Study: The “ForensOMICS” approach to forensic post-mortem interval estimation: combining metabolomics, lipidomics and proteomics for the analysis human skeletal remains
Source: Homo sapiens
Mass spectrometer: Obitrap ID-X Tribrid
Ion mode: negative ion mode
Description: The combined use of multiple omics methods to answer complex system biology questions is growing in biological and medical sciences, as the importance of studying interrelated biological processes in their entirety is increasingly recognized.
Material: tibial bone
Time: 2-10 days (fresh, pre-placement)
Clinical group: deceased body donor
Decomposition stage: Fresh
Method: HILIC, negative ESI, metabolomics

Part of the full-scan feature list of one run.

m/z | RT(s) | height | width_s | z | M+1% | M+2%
699.539 | 113 | 3.2e4 | 6 | - | - | -
761.329 | 113 | 3.1e4 | 3 | - | - | -
415.290 | 113 | 3.0e4 | 6 | - | - | -
603.374 | 114 | 1.5e5 | 8 | 1 | 31 | -
603.427 | 114 | 1.1e5 | 5 | 1 | 40 | -
580.323 | 114 | 5.5e4 | 12 | - | - | -
715.096 | 114 | 5.0e4 | 9 | - | - | -
613.105 | 114 | 4.6e4 | 8 | - | - | -
767.109 | 114 | 4.2e4 | 9 | - | - | -
817.067 | 114 | 3.7e4 | 4 | - | - | -
705.408 | 114 | 3.6e4 | 7 | - | - | -
749.079 | 114 | 3.4e4 | 5 | - | - | -
429.151 | 114 | 3.1e4 | 9 | - | - | -
637.410 | 114 | 3.1e4 | 2 | - | - | -
617.353 | 115 | 1.5e5 | 12 | - | - | -
375.160 | 115 | 1.5e5 | 9 | - | - | -
587.432 | 115 | 1.3e5 | 6 | 1 | 40 | -
573.329 | 115 | 1.3e5 | 6 | 1 | 20 | -
477.131 | 115 | 6.1e4 | 8 | - | - | -
594.362 | 115 | 5.7e4 | 8 | - | - | -
401.130 | 115 | 4.7e4 | 8 | - | - | -
658.460 | 115 | 4.6e4 | 5 | - | - | -
862.550 | 115 | 4.0e4 | 5 | - | - | -
417.217 | 115 | 3.8e4 | 7 | - | - | -
681.093 | 115 | 3.7e4 | 5 | - | - | -
661.491 | 115 | 3.4e4 | 4 | - | - | -
627.427 | 115 | 3.3e4 | 5 | - | - | -
361.061 | 115 | 3.2e4 | 5 | - | - | -
566.964 | 115 | 3.2e4 | 8 | - | - | -
605.387 | 115 | 1.5e5 | 7 | - | - | -
529.144 | 115 | 1.4e5 | 8 | 1 | 25 | -
361.165 | 115 | 1.2e5 | 8 | - | - | -
639.371 | 115 | 1.1e5 | 6 | - | - | -
527.269 | 115 | 1.0e5 | 9 | 1 | 27 | -
579.121 | 115 | 7.8e4 | 8 | - | - | -
647.109 | 115 | 6.0e4 | 10 | - | - | -
548.288 | 115 | 5.6e4 | 6 | 1 | 40 | -
904.597 | 115 | 5.5e4 | 6 | 1 | 90 | 42
757.279 | 115 | 4.6e4 | 4 | - | - | -
651.373 | 115 | 4.5e4 | 4 | - | - | -
980.976 | 115 | 4.3e4 | 5 | - | - | -
585.383 | 115 | 4.2e4 | 3 | - | - | -
733.105 | 115 | 4.0e4 | 9 | - | - | -
510.233 | 115 | 3.8e4 | 5 | - | - | -
758.280 | 115 | 3.7e4 | 3 | - | - | -
783.083 | 115 | 3.5e4 | 9 | - | - | -
609.414 | 115 | 3.5e4 | 7 | - | - | -
591.461 | 115 | 3.2e4 | 7 | - | - | -
607.456 | 115 | 3.1e4 | 7 | - | - | -
729.495 | 115 | 2.9e4 | 4 | - | - | -
447.062 | 116 | 1.2e5 | 8 | 1 | 43 | 28
771.542 | 116 | 5.5e4 | 8 | 1 | 38 | -
624.319 | 116 | 3.9e4 | 5 | 1 | 45 | -
687.447 | 116 | 3.5e4 | 5 | - | - | -
518.296 | 116 | 3.2e4 | 12 | - | - | -
357.012 | 116 | 3.1e4 | 7 | - | - | -
621.359 | 116 | 2.9e4 | 2 | - | - | -
657.456 | 116 | 1.0e5 | 6 | - | - | -
627.500 | 116 | 5.9e4 | 7 | - | - | -
741.586 | 116 | 4.4e4 | 11 | - | - | -
403.128 | 116 | 4.0e4 | 7 | - | - | -
721.374 | 116 | 3.7e4 | 5 | - | - | -
707.358 | 116 | 3.6e4 | 5 | - | - | -
681.281 | 116 | 3.5e4 | 4 | - | - | -
619.401 | 117 | 1.4e5 | 5 | 1 | 35 | -
601.448 | 117 | 1.1e5 | 5 | 1 | 37 | -
696.514 | 117 | 7.9e4 | 9 | 1 | 54 | -
653.386 | 117 | 7.1e4 | 6 | 1 | 46 | -
389.075 | 117 | 5.4e4 | 6 | - | - | -
634.421 | 117 | 4.8e4 | 8 | - | - | -
617.443 | 117 | 4.4e4 | 4 | - | - | -
677.463 | 117 | 4.3e4 | 7 | 1 | 60 | -
606.390 | 117 | 4.2e4 | 6 | - | - | -
361.181 | 117 | 4.1e4 | 9 | - | - | -
507.271 | 117 | 4.0e4 | 6 | - | - | -
640.374 | 117 | 3.7e4 | 6 | - | - | -
605.443 | 117 | 3.6e4 | 7 | - | - | -
376.176 | 117 | 3.4e4 | 8 | - | - | -
789.362 | 117 | 3.4e4 | 5 | - | - | -
573.381 | 117 | 3.3e4 | 4 | - | - | -
731.329 | 117 | 2.9e4 | 24 | - | - | -
457.162 | 117 | 6.0e4 | 9 | - | - | -
665.519 | 117 | 3.8e4 | 9 | - | - | -
771.294 | 117 | 3.7e4 | 5 | - | - | -
685.553 | 117 | 3.5e4 | 3 | - | - | -
387.285 | 118 | 1.2e5 | 6 | 1 | 23 | -
582.339 | 118 | 8.7e4 | 11 | 1 | 47 | -
626.452 | 118 | 6.2e4 | 10 | - | - | -
719.423 | 118 | 6.0e4 | 7 | 1 | 47 | -
661.469 | 118 | 5.1e4 | 5 | - | - | -
631.371 | 119 | 1.2e5 | 6 | 1 | 44 | -
389.175 | 119 | 9.6e4 | 8 | - | - | -
675.395 | 119 | 8.8e4 | 7 | 1 | 39 | -
375.023 | 119 | 5.2e4 | 8 | - | - | -
593.136 | 119 | 5.1e4 | 10 | - | - | -
390.191 | 119 | 4.6e4 | 8 | - | - | -
423.159 | 119 | 4.3e4 | 9 | - | - | -
735.094 | 119 | 3.8e4 | 5 | - | - | -
695.297 | 119 | 3.5e4 | 7 | 1 | 54 | 45
524.249 | 119 | 3.3e4 | 8 | - | - | -
368.232 | 119 | 3.3e4 | 8 | - | - | -
681.513 | 119 | 3.0e4 | 8 | - | - | -
439.352 | 119 | 1.5e5 | 6 | 1 | 38 | -
587.345 | 119 | 1.4e5 | 6 | 1 | 37 | -
475.173 | 119 | 1.3e5 | 6 | 1 | 22 | -
633.417 | 119 | 9.0e4 | 9 | - | - | -
691.479 | 119 | 8.7e4 | 7 | 1 | 50 | -
671.472 | 119 | 8.7e4 | 7 | 1 | 52 | -
645.150 | 119 | 6.8e4 | 9 | - | - | -
918.613 | 119 | 5.7e4 | 9 | 1 | 70 | -
699.569 | 119 | 5.4e4 | 4 | 1 | 49 | -
876.566 | 119 | 4.0e4 | 9 | 1 | 72 | -
645.420 | 120 | 9.6e4 | 7 | 1 | 39 | -
353.214 | 120 | 8.0e4 | 14 | - | - | -
553.329 | 120 | 7.5e4 | 8 | 1 | 37 | -
611.147 | 120 | 6.8e4 | 5 | - | - | -
521.081 | 120 | 6.4e4 | 5 | - | - | -
679.534 | 120 | 6.1e4 | 8 | 1 | 54 | -
425.162 | 120 | 4.2e4 | 8 | - | - | -
491.147 | 120 | 4.0e4 | 4 | - | - | -
355.188 | 120 | 3.9e4 | 5 | - | - | -
619.459 | 120 | 3.8e4 | 6 | 1 | 44 | -
421.234 | 120 | 3.7e4 | 7 | - | - | -
545.239 | 120 | 3.3e4 | 4 | - | - | -
405.240 | 120 | 3.2e4 | 5 | - | - | -
507.029 | 120 | 3.1e4 | 14 | - | - | -
559.134 | 120 | 3.1e4 | 6 | - | - | -
625.449 | 120 | 1.5e5 | 10 | - | - | -
367.229 | 120 | 1.3e5 | 7 | - | - | -
452.276 | 120 | 1.2e5 | 6 | 1 | 26 | -
675.484 | 120 | 1.0e5 | 5 | 1 | 41 | -
562.304 | 120 | 8.9e4 | 8 | 1 | 34 | -
543.160 | 120 | 7.2e4 | 8 | - | - | -
667.402 | 120 | 5.9e4 | 6 | 1 | 52 | -
525.150 | 120 | 5.4e4 | 12 | - | - | -
661.124 | 120 | 4.1e4 | 11 | - | - | -
665.443 | 120 | 4.0e4 | 6 | 1 | 43 | -
532.310 | 120 | 3.4e4 | 7 | - | - | -
638.334 | 120 | 3.3e4 | 5 | - | - | -
781.124 | 120 | 3.1e4 | 11 | - | - | -
577.163 | 121 | 1.1e5 | 11 | - | - | -
413.252 | 121 | 5.8e4 | 8 | - | - | -
585.097 | 121 | 5.2e4 | 5 | - | - | -
435.171 | 121 | 3.4e4 | 10 | - | - | -
603.463 | 121 | 3.2e4 | 7 | 1 | 45 | -
381.229 | 122 | 1.5e5 | 5 | 1 | 21 | -
417.208 | 122 | 6.0e4 | 6 | - | - | -
375.197 | 122 | 3.3e4 | 9 | - | - | -
785.558 | 122 | 3.1e4 | 4 | 1 | 62 | -
673.471 | 122 | 3.1e4 | 6 | - | - | -
769.315 | 122 | 3.0e4 | 5 | - | - | -
490.264 | 122 | 1.4e5 | 9 | 1 | 34 | -
374.204 | 122 | 1.3e5 | 10 | - | - | -
478.292 | 122 | 9.6e4 | 5 | 1 | 26 | -
445.083 | 122 | 5.8e4 | 7 | 1 | 34 | 23
403.191 | 122 | 4.9e4 | 11 | - | - | -
689.500 | 122 | 4.9e4 | 4 | 1 | 49 | -
659.435 | 122 | 3.9e4 | 4 | 1 | 37 | -
845.313 | 122 | 3.8e4 | 6 | - | - | -
463.093 | 122 | 3.2e4 | 7 | - | - | -
875.225 | 123 | 1.4e5 | 4 | 1 | 28 | -
889.240 | 123 | 1.4e5 | 5 | 1 | 27 | -
723.543 | 123 | 1.2e5 | 9 | 1 | 59 | 28
425.256 | 123 | 1.1e5 | 5 | - | - | -
647.433 | 123 | 8.7e4 | 5 | 1 | 53 | -
388.251 | 123 | 5.3e4 | 4 | - | - | -
509.099 | 123 | 5.3e4 | 4 | 1 | 33 | -
693.549 | 123 | 4.3e4 | 6 | - | - | -
503.159 | 123 | 4.2e4 | 8 | - | - | -
480.273 | 123 | 4.2e4 | 6 | - | - | -
639.466 | 123 | 4.1e4 | 7 | - | - | -
431.031 | 123 | 3.8e4 | 9 | - | - | -
682.996 | 123 | 3.7e4 | 5 | - | - | -
859.327 | 123 | 3.6e4 | 2 | - | - | -
607.152 | 123 | 3.5e4 | 9 | - | - | -
729.111 | 123 | 3.3e4 | 10 | - | - | -
471.178 | 123 | 3.2e4 | 10 | - | - | -
510.982 | 123 | 3.0e4 | 9 | - | - | -
578.166 | 123 | 3.0e4 | 8 | - | - | -
455.204 | 123 | 1.5e5 | 12 | 1 | 28 | -
523.191 | 123 | 1.1e5 | 12 | 1 | 26 | -
381.245 | 123 | 9.7e4 | 5 | 1 | 27 | -
631.999 | 123 | 8.4e4 | 5 | - | - | -
805.554 | 123 | 5.7e4 | 5 | 1 | 46 | -
711.466 | 123 | 5.1e4 | 15 | 1 | 53 | -
932.628 | 123 | 5.0e4 | 8 | 1 | 56 | 41
713.137 | 123 | 4.9e4 | 8 | - | - | -
404.207 | 123 | 3.6e4 | 11 | - | - | -
513.304 | 123 | 3.5e4 | 10 | - | - | -
743.492 | 123 | 3.0e4 | 7 | 1 | 70 | -
728.986 | 124 | 7.2e4 | 5 | 1 | 36 | -
658.331 | 124 | 4.9e4 | 5 | 1 | 39 | -
576.319 | 124 | 4.7e4 | 9 | 1 | 37 | -
727.153 | 124 | 3.6e4 | 11 | - | - | -
597.302 | 125 | 1.2e5 | 5 | 1 | 28 | -
596.998 | 125 | 1.1e5 | 5 | 1 | 13 | -
529.372 | 125 | 9.0e4 | 7 | - | - | -
433.278 | 125 | 8.6e4 | 6 | 1 | 26 | -
619.368 | 125 | 6.6e4 | 9 | 1 | 48 | -
469.282 | 125 | 6.0e4 | 6 | 1 | 35 | -
463.341 | 125 | 5.4e4 | 6 | 1 | 37 | -
483.271 | 125 | 4.5e4 | 5 | - | - | -
919.640 | 125 | 3.8e4 | 4 | - | - | -
773.376 | 125 | 3.8e4 | 30 | - | - | -
772.416 | 125 | 3.3e4 | 4 | 1 | 54 | -
661.448 | 125 | 3.2e4 | 7 | - | - | -
524.998 | 125 | 3.1e4 | 4 | - | - | -
506.286 | 125 | 5.1e4 | 6 | - | - | -
579.008 | 125 | 4.2e4 | 5 | - | - | -
737.481 | 125 | 3.4e4 | 11 | 1 | 43 | -
406.230 | 125 | 3.1e4 | 8 | - | - | -
557.333 | 125 | 3.1e4 | 4 | - | - | -
449.041 | 125 | 2.9e4 | 10 | - | - | -
509.286 | 126 | 4.8e4 | 5 | 1 | 46 | -
389.196 | 126 | 4.5e4 | 5 | - | - | -
679.458 | 126 | 3.1e4 | 7 | - | - | -
591.178 | 126 | 8.0e4 | 11 | 1 | 31 | -
1066.993 | 126 | 7.2e4 | 7 | 1 | 34 | -
642.004 | 126 | 6.3e4 | 4 | - | - | -
585.362 | 126 | 3.1e4 | 15 | - | - | -
539.165 | 126 | 3.1e4 | 11 | - | - | -
405.226 | 127 | 1.3e5 | 5 | - | - | -
363.219 | 127 | 7.6e4 | 5 | - | - | -
417.284 | 127 | 7.5e4 | 9 | 1 | 34 | -
741.476 | 127 | 3.5e4 | 18 | 1 | 59 | -
713.476 | 127 | 3.0e4 | 19 | 1 | 51 | -
439.178 | 128 | 3.4e4 | 12 | - | - | -
512.297 | 129 | 1.3e5 | 6 | - | - | -
522.281 | 129 | 5.4e4 | 12 | 1 | 38 | -
730.327 | 129 | 4.5e4 | 19 | - | - | -
827.448 | 129 | 4.1e4 | 8 | 1 | 44 | -
727.496 | 129 | 3.9e4 | 15 | 1 | 49 | -
569.366 | 129 | 3.6e4 | 3 | - | - | -
955.232 | 129 | 3.0e4 | 4 | - | - | -
616.984 | 129 | 9.8e4 | 7 | 1 | 16 | -
579.388 | 129 | 5.8e4 | 6 | 1 | 20 | -
659.166 | 129 | 4.7e4 | 13 | - | - | -
467.300 | 129 | 4.3e4 | 9 | - | - | -
553.372 | 129 | 3.8e4 | 8 | 1 | 31 | -
391.223 | 129 | 3.1e4 | 6 | - | - | -
433.100 | 130 | 5.2e4 | 5 | - | - | -
794.977 | 130 | 4.7e4 | 6 | 1 | 43 | -
387.095 | 130 | 4.6e4 | 6 | 1 | 37 | -
697.991 | 130 | 4.2e4 | 7 | - | - | -
375.041 | 130 | 3.9e4 | 8 | - | - | -
609.152 | 130 | 3.6e4 | 6 | 1 | 44 | -
571.382 | 130 | 3.0e4 | 9 | - | - | -
665.006 | 130 | 1.4e5 | 5 | 1 | 15 | -
415.316 | 130 | 1.1e5 | 5 | 1 | 27 | -
662.990 | 130 | 6.8e4 | 6 | - | - | -
374.905 | 130 | 4.0e4 | 17 | - | - | -
578.866 | 130 | 3.1e4 | 19 | - | - | -
588.328 | 131 | 1.5e5 | 6 | 1 | 37 | -
481.351 | 131 | 1.0e5 | 6 | 1 | 41 | -
491.248 | 131 | 3.0e4 | 17 | - | - | -
559.344 | 132 | 9.5e4 | 31 | - | - | -
772.374 | 132 | 6.2e4 | 23 | - | - | -
659.115 | 132 | 5.3e4 | 6 | 1 | 52 | 45
583.117 | 132 | 4.9e4 | 5 | - | - | -
600.107 | 132 | 3.6e4 | 8 | - | - | -
651.472 | 132 | 3.2e4 | 8 | 1 | 40 | -
669.398 | 132 | 3.1e4 | 5 | - | - | -
573.089 | 132 | 3.0e4 | 5 | - | - | -
811.454 | 132 | 3.0e4 | 5 | 1 | 76 | -
606.299 | 132 | 3.0e4 | 5 | - | - | -
500.276 | 132 | 5.5e4 | 6 | - | - | -
667.440 | 132 | 3.5e4 | 22 | - | - | -
465.320 | 133 | 5.9e4 | 9 | - | - | -
751.497 | 133 | 4.5e4 | 15 | - | - | -
395.242 | 133 | 4.3e4 | 4 | - | - | -
541.372 | 133 | 4.1e4 | 8 | - | - | -
693.455 | 133 | 3.3e4 | 13 | 1 | 53 | -
717.418 | 133 | 3.3e4 | 4 | 1 | 45 | -
632.315 | 133 | 9.2e4 | 6 | 1 | 29 | -
374.044 | 133 | 5.9e4 | 8 | - | - | -
375.165 | 133 | 3.9e4 | 4 | - | - | -
407.242 | 134 | 5.0e4 | 6 | 1 | 33 | -
768.289 | 134 | 3.6e4 | 5 | - | - | -
715.002 | 134 | 9.5e4 | 6 | 1 | 20 | -
445.258 | 134 | 8.3e4 | 42 | 1 | 29 | 16
700.302 | 134 | 5.0e4 | 5 | - | - | -
429.283 | 134 | 4.9e4 | 6 | - | - | -
567.388 | 134 | 4.8e4 | 7 | - | - | -
666.982 | 134 | 4.3e4 | 6 | - | - | -
517.298 | 134 | 4.3e4 | 22 | - | - | -
476.276 | 135 | 1.0e5 | 6 | - | - | -
730.997 | 135 | 9.2e4 | 6 | 1 | 29 | -
495.331 | 135 | 3.0e4 | 17 | 1 | 38 | -
526.312 | 136 | 1.1e5 | 6 | 1 | 31 | -
588.895 | 136 | 7.4e4 | 19 | - | - | -
514.891 | 136 | 6.7e4 | 20 | - | - | -
442.892 | 136 | 4.4e4 | 16 | - | - | -
509.334 | 136 | 6.3e4 | 5 | - | - | -
471.330 | 136 | 6.3e4 | 6 | 1 | 28 | -
555.388 | 136 | 5.8e4 | 10 | - | - | -
582.878 | 136 | 5.6e4 | 15 | - | - | -
684.338 | 136 | 3.9e4 | 25 | - | - | -
667.305 | 137 | 4.7e4 | 6 | - | - | -
656.882 | 137 | 3.8e4 | 17 | - | - | -
455.299 | 137 | 7.5e4 | 7 | - | - | -
773.445 | 137 | 3.3e4 | 5 | - | - | -
650.865 | 137 | 3.2e4 | 20 | - | - | -
590.343 | 138 | 3.8e4 | 7 | - | - | -
510.879 | 138 | 3.1e4 | 18 | - | - | -
443.299 | 139 | 5.6e4 | 6 | 1 | 29 | -
526.865 | 139 | 3.7e4 | 15 | - | - | -
668.384 | 139 | 3.2e4 | 4 | - | - | -
370.294 | 139 | 3.1e4 | 5 | - | - | -
686.401 | 139 | 6.2e4 | 5 | 1 | 32 | -
522.318 | 139 | 6.2e4 | 6 | 1 | 40 | -
641.424 | 139 | 5.7e4 | 7 | 1 | 37 | -
552.328 | 139 | 4.4e4 | 6 | - | - | -
466.300 | 139 | 4.4e4 | 22 | - | - | -
655.440 | 140 | 1.1e5 | 5 | 1 | 50 | -
497.091 | 140 | 9.7e4 | 5 | 1 | 41 | 59
388.341 | 140 | 7.3e4 | 5 | 1 | 26 | -
511.302 | 140 | 7.0e4 | 6 | 1 | 28 | -
581.403 | 140 | 4.8e4 | 11 | 1 | 46 | -
502.207 | 140 | 3.9e4 | 6 | - | - | -
614.266 | 140 | 3.2e4 | 17 | - | - | -
594.851 | 140 | 3.2e4 | 16 | - | - | -
865.601 | 140 | 3.2e4 | 9 | 1 | 47 | -
497.346 | 140 | 8.9e4 | 9 | 1 | 40 | -
390.890 | 140 | 5.7e4 | 19 | - | - | -
659.505 | 140 | 4.3e4 | 5 | 1 | 53 | -
891.615 | 140 | 3.8e4 | 8 | - | - | -
773.591 | 140 | 3.4e4 | 3 | 1 | 40 | -
469.315 | 141 | 1.0e5 | 6 | 1 | 32 | -
550.312 | 141 | 3.2e4 | 11 | - | - | -
450.261 | 142 | 5.0e4 | 6 | - | - | -
733.487 | 142 | 3.7e4 | 9 | - | - | -
463.341 | 142 | 4.7e4 | 9 | 1 | 31 | -
560.346 | 142 | 4.0e4 | 25 | - | - | -
1049.002 | 142 | 3.3e4 | 6 | - | - | -
681.455 | 143 | 8.0e4 | 8 | 1 | 49 | -
391.250 | 143 | 6.5e4 | 5 | 1 | 21 | -
412.121 | 143 | 6.3e4 | 21 | - | - | -
691.437 | 143 | 3.0e4 | 6 | - | - | -
624.290 | 143 | 5.7e4 | 4 | - | - | -
886.220 | 143 | 5.4e4 | 5 | 1 | 37 | -
535.384 | 143 | 5.3e4 | 10 | - | - | -
550.349 | 143 | 5.2e4 | 7 | 1 | 42 | -
457.315 | 143 | 4.8e4 | 5 | - | - | -
760.268 | 143 | 4.0e4 | 9 | - | - | -
872.602 | 143 | 3.7e4 | 5 | - | - | -
829.264 | 143 | 3.5e4 | 5 | - | - | -
802.248 | 143 | 3.5e4 | 5 | - | - | -
677.306 | 144 | 1.5e5 | 7 | - | - | -
812.277 | 144 | 1.4e5 | 7 | 1 | 32 | 13
666.274 | 144 | 7.9e4 | 6 | - | - | -
682.257 | 144 | 7.8e4 | 8 | - | - | -
806.259 | 144 | 6.8e4 | 5 | 1 | 35 | -
543.895 | 144 | 5.3e4 | 6 | - | - | -
734.261 | 144 | 4.9e4 | 5 | - | - | -
948.251 | 144 | 4.2e4 | 6 | 1 | 41 | -
693.292 | 144 | 4.1e4 | 8 | - | - | -
692.281 | 144 | 4.0e4 | 9 | - | - | -
455.335 | 144 | 3.9e4 | 5 | - | - | -
394.331 | 144 | 3.3e4 | 6 | - | - | -
526.304 | 144 | 3.1e4 | 8 | - | - | -
739.497 | 144 | 3.1e4 | 12 | - | - | -
354.029 | 144 | 2.9e4 | 18 | - | - | -
530.300 | 144 | 1.3e5 | 7 | 1 | 30 | 43
691.395 | 144 | 1.1e5 | 6 | 1 | 56 | 35
657.136 | 144 | 1.0e5 | 6 | 1 | 54 | 42
670.286 | 144 | 1.0e5 | 6 | 1 | 36 | -
557.318 | 144 | 9.1e4 | 7 | - | - | -
598.287 | 144 | 8.3e4 | 7 | 1 | 27 | -
880.264 | 144 | 8.2e4 | 6 | 1 | 43 | -
1103.645 | 144 | 7.9e4 | 4 | 1 | 38 | -
738.273 | 144 | 7.8e4 | 5 | 1 | 37 | -
718.415 | 144 | 6.6e4 | 5 | 1 | 49 | -
733.133 | 144 | 6.5e4 | 6 | 1 | 65 | 57
536.795 | 144 | 5.0e4 | 6 | - | - | -
769.411 | 144 | 4.0e4 | 7 | - | - | -
488.321 | 144 | 3.4e4 | 12 | - | - | -
761.278 | 144 | 3.1e4 | 9 | - | - | -
660.279 | 145 | 9.9e4 | 7 | 1 | 25 | -
421.297 | 145 | 9.5e4 | 38 | 1 | 25 | -
449.060 | 145 | 6.1e4 | 8 | 1 | 29 | -
750.245 | 145 | 6.1e4 | 7 | 1 | 46 | -
818.233 | 145 | 4.6e4 | 6 | 1 | 38 | -
942.233 | 145 | 3.2e4 | 6 | - | - | -
592.291 | 146 | 1.5e5 | 6 | 1 | 32 | -
745.294 | 146 | 1.0e5 | 6 | 1 | 32 | -
625.305 | 146 | 4.6e4 | 7 | - | - | -
874.246 | 146 | 4.5e4 | 7 | 1 | 50 | -
1171.632 | 146 | 4.3e4 | 4 | 1 | 65 | -
721.487 | 146 | 3.8e4 | 11 | - | - | -
678.309 | 146 | 3.6e4 | 5 | - | - | -
683.262 | 146 | 3.1e4 | 8 | - | - | -
1061.674 | 146 | 1.2e5 | 4 | 1 | 54 | 18
419.255 | 146 | 9.8e4 | 5 | 1 | 25 | -
361.273 | 146 | 7.2e4 | 9 | - | - | -
556.315 | 146 | 7.0e4 | 7 | - | - | -
379.320 | 146 | 6.1e4 | 4 | - | - | -
443.347 | 146 | 5.4e4 | 7 | - | - | -
1129.660 | 146 | 4.4e4 | 5 | 1 | 66 | -
404.290 | 146 | 3.5e4 | 9 | - | - | -
492.307 | 146 | 3.5e4 | 3 | - | - | -
